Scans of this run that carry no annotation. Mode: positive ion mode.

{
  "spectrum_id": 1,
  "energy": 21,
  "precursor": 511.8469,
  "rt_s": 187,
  "masses": [317.951, 346.278, 409.815, 310.776, 154.098, 444.435, 150.995],
  "heights": [100, 95, 94, 91, 90, 90, 84]
}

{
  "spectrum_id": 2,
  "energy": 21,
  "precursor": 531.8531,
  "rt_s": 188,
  "masses": [182.019, 489.228, 396.345, 70.888, 214.090],
  "heights": [100, 86, 85, 82, 78]
}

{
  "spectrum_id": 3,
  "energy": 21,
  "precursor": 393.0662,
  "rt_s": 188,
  "masses": [150.027, 183.006, 188.196, 344.742, 57.957, 73.898, 101.921, 53.916],
  "heights": [100, 62, 59, 51, 49, 48, 47, 44]
}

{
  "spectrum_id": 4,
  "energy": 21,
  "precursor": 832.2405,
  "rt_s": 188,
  "masses": [832.239, 355.070, 299.062, 239.095, 415.036, 359.029, 221.084, 281.052, 341.018, 429.089, 225.043, 650.468, 106.999, 492.564],
  "heights": [100, 52, 19, 12, 9, 8, 8, 7, 6, 5, 5, 5, 4, 4]
}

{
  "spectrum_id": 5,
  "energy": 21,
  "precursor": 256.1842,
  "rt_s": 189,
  "masses": [256.184, 194.009],
  "heights": [100, 12]
}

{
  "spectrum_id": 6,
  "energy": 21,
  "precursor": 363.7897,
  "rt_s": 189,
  "masses": [318.792, 157.184, 307.767, 90.062, 55.915, 87.891, 87.895, 100.042, 241.019],
  "heights": [100, 77, 75, 68, 66, 66, 66, 64, 58]
}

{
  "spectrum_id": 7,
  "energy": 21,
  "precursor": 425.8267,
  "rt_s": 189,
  "masses": [203.085, 363.789, 176.033],
  "heights": [100, 17, 14]
}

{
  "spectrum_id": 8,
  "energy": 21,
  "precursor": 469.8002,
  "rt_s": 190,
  "masses": [203.086, 248.160, 311.075, 220.101, 111.017, 228.228, 248.899],
  "heights": [100, 17, 16, 16, 15, 15, 15]
}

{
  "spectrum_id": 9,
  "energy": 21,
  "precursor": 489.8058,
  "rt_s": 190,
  "masses": [203.085, 98.067, 245.725, 411.199, 115.071, 140.853, 195.212],
  "heights": [100, 20, 19, 18, 17, 17, 15]
}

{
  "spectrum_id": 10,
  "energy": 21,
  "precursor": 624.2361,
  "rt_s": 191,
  "masses": [624.235, 369.122, 295.103, 221.084, 225.043, 239.096, 246.722, 299.832, 423.878, 285.710, 205.881, 338.063, 125.837, 216.191, 285.274, 78.109, 387.391, 130.914],
  "heights": [100, 61, 60, 41, 38, 38, 32, 32, 32, 31, 30, 30, 30, 29, 29, 28, 26, 25]
}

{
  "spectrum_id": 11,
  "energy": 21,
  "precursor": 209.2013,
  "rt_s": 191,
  "masses": [209.201, 203.086, 149.024, 50.896, 64.885],
  "heights": [100, 15, 5, 2, 2]
}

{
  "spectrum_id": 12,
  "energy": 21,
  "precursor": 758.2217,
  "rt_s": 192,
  "masses": [758.221, 299.062, 355.070, 415.036, 359.029, 429.088, 503.106, 281.051, 239.095, 167.055, 221.085, 149.045, 225.044, 344.977, 91.057, 341.018, 390.360, 295.103],
  "heights": [100, 34, 14, 13, 13, 12, 11, 9, 7, 6, 6, 4, 4, 3, 3, 3, 2, 2]
}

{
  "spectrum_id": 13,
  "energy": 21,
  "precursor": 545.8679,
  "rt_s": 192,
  "masses": [203.085, 83.120, 170.120, 94.866, 237.254],
  "heights": [100, 13, 12, 12, 12]
}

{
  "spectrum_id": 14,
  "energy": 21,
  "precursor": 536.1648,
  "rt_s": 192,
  "masses": [299.063, 536.165, 415.037, 281.051, 57.079, 255.102, 98.093, 103.998],
  "heights": [100, 87, 75, 59, 42, 41, 40, 40]
}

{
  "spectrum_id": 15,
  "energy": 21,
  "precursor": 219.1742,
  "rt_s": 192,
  "masses": [219.174, 120.073, 53.079, 56.919],
  "heights": [100, 4, 4, 4]
}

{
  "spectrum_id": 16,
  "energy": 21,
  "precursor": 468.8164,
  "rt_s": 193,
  "masses": [184.073, 203.085, 104.107, 197.905, 351.364, 349.341, 108.093, 90.021, 277.346, 87.869],
  "heights": [100, 56, 27, 10, 9, 9, 9, 9, 9, 8]
}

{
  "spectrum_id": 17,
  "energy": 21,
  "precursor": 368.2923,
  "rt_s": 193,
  "masses": [182.791, 72.071, 350.297, 56.962],
  "heights": [100, 94, 89, 81]
}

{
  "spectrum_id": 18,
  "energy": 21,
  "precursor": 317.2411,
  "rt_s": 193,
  "masses": [203.085, 102.128, 299.160, 125.120, 267.060, 193.065, 121.073],
  "heights": [100, 35, 18, 18, 15, 14, 14]
}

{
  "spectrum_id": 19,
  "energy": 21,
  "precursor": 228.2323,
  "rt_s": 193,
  "masses": [228.232, 153.953, 91.907, 125.149],
  "heights": [100, 6, 6, 5]
}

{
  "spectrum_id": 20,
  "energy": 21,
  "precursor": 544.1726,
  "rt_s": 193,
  "masses": [80.948, 205.933, 155.009, 290.122, 140.890, 210.828, 122.011, 469.309],
  "heights": [100, 82, 80, 69, 69, 67, 64, 64]
}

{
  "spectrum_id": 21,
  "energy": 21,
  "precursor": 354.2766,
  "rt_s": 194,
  "masses": [103.075, 64.259, 319.410, 106.534, 350.628, 68.666, 52.026, 209.347, 270.549, 188.927],
  "heights": [100, 90, 81, 78, 77, 75, 73, 69, 68, 65]
}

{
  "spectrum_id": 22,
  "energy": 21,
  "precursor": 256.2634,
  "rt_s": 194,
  "masses": [256.263, 194.009],
  "heights": [100, 1]
}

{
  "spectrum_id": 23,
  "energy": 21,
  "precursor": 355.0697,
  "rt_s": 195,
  "masses": [355.070, 203.085, 285.010, 73.047, 62.020, 50.027],
  "heights": [100, 36, 14, 9, 6, 5]
}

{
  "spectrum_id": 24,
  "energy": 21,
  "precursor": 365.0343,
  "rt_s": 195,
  "masses": [365.034, 308.973, 294.266, 238.123, 124.044, 303.045, 131.100],
  "heights": [100, 19, 16, 16, 15, 15, 14]
}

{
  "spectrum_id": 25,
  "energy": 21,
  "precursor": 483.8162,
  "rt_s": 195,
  "masses": [203.085, 469.796, 58.943, 183.059, 209.119, 98.025, 316.235, 473.359, 361.794, 336.671, 64.095, 302.910],
  "heights": [100, 36, 24, 23, 23, 22, 22, 22, 22, 21, 21, 20]
}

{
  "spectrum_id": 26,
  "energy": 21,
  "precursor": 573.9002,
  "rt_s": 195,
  "masses": [203.085, 420.492, 455.147, 495.530, 360.850, 138.991],
  "heights": [100, 19, 16, 15, 15, 14]
}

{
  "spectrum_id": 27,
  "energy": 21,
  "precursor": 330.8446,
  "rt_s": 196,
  "masses": [330.844, 99.072, 107.098, 60.063, 311.996, 172.883, 185.900],
  "heights": [100, 80, 79, 72, 72, 71, 69]
}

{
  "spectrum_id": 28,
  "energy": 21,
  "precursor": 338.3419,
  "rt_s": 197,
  "masses": [338.342, 203.086, 58.081, 50.065, 180.105, 273.708, 71.925, 331.803, 120.046],
  "heights": [100, 49, 9, 9, 8, 8, 8, 7, 7]
}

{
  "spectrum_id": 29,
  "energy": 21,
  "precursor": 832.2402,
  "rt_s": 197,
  "masses": [832.240, 355.070, 299.061, 429.089, 281.051, 415.037, 221.084, 239.095, 359.029, 149.045, 712.670, 285.010, 503.109, 317.673, 776.680, 98.123, 89.106, 136.843],
  "heights": [100, 55, 21, 13, 12, 11, 9, 9, 8, 7, 5, 5, 5, 5, 5, 5, 5, 4]
}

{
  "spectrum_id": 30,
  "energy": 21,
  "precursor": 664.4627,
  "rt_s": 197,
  "masses": [664.467, 133.086, 461.010, 111.109, 139.980, 196.223],
  "heights": [100, 23, 18, 18, 17, 17]
}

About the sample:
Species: Homo sapiens; human cytomegalovirus
MS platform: Thermo Orbitrap Exploris 240
Sample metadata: material: cultured primary fibroblast cells; strain: primary human foreskin fibroblasts (HFF); treatment: HCMV infection with vehicle (water); method: positive mode, reversed phase C18; time: 72 hours post infection; chromatography: Reversed phase; Phenomenex Kinetex C18 (100 x 2.1mm,2.6um)
Project: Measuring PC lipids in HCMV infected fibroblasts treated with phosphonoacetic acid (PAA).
